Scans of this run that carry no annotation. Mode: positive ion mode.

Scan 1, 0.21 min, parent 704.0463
m/z (Th);RA [%]
644.012;100
226.952;96
158.966;42
645.018;18
362.927;14
90.979;10
227.955;7
430.927;5
646.015;5

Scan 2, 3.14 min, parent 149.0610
m/z (Th);RA [%]
144.993;100
149.063;76
119.037;64
83.023;54

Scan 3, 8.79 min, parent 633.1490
m/z (Th);RA [%]
633.151;100
357.070;5
356.069;3
358.066;3
123.043;3
209.080;3
137.058;3
223.063;3
195.100;3
355.075;3
361.246;3
221.117;2
165.054;2

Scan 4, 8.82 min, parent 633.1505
m/z (Th);RA [%]
633.150;100
357.071;6
301.057;3
356.071;2
355.071;2
285.011;2
358.066;2
225.049;2
223.065;2
373.106;1
372.095;1
359.032;1
359.062;1
224.061;1
299.063;1
137.059;1
149.046;1
268.998;1
431.094;1
361.034;1
226.042;1
286.006;1

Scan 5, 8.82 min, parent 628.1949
m/z (Th);RA [%]
355.071;100
223.063;66
285.012;66
225.045;55
299.062;50
359.027;40
357.069;33
356.074;30
371.100;23
429.088;14
267.000;13
207.032;12
297.083;11
360.031;11
73.047;10
281.055;10
286.011;10
91.059;10
303.018;10
167.056;9
372.107;9
224.065;9
281.137;8
287.012;8
301.063;8
123.045;8
223.095;7
300.062;7

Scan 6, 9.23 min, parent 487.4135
m/z (Th);RA [%]
487.410;100
123.045;9
197.079;8
485.389;6
251.138;5

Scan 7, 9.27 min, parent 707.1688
m/z (Th);RA [%]
707.170;100
356.071;3
357.069;3
223.064;3
301.059;3
355.067;2
361.027;2
299.077;2
224.066;2
358.069;2
197.083;1
431.087;1
123.042;1
300.062;1
286.017;1
360.029;1
373.098;1
271.112;1
343.019;1
285.007;1
267.121;1
359.030;1
705.347;1
372.103;1
225.046;1
705.478;1
193.087;1
355.268;1

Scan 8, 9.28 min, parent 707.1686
m/z (Th);RA [%]
707.168;100
355.070;4
357.069;4
356.072;3
223.066;2
358.069;2
287.009;2
359.026;2
301.060;1
360.029;1
123.041;1
224.066;1
373.104;1
184.072;1
285.012;1
361.024;1
431.088;1
300.064;1
286.010;1
225.060;1
371.105;1
149.043;1
430.087;1
299.057;1
374.099;1
343.024;1
73.048;1
197.078;1

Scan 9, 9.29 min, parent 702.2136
m/z (Th);RA [%]
355.072;100
223.065;45
299.064;41
359.028;35
371.101;27
356.072;26
285.010;23
429.089;20
225.044;19
357.068;15
281.052;11
360.031;11
224.066;9
266.999;9
341.018;9
167.055;8
430.090;8
73.046;7
372.102;7
301.060;7
286.010;7
297.086;7
300.064;6
431.086;6
445.119;6
361.027;5
373.090;5
184.071;5

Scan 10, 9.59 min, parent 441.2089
m/z (Th);RA [%]
123.041;100
197.078;80
121.065;63
195.101;47
255.121;44
179.066;36
237.112;35
293.168;31
221.115;28
139.076;28
219.096;28
177.092;25

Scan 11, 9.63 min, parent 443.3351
m/z (Th);RA [%]
443.334;100
121.065;13
181.084;10
109.064;8
311.150;8
137.056;7
441.246;7
251.126;6
441.289;5
211.094;5
123.039;5
124.042;5
237.148;5
295.158;5

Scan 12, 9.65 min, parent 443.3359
m/z (Th);RA [%]
443.334;100
121.062;15
123.041;11
165.092;10
237.107;10
197.078;9
137.059;8
255.123;8
177.087;6
441.318;5

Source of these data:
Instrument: maXis
Study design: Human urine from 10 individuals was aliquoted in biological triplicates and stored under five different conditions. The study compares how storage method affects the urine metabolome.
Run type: blank
Project: Urine Storage Study 5.16.22
Repository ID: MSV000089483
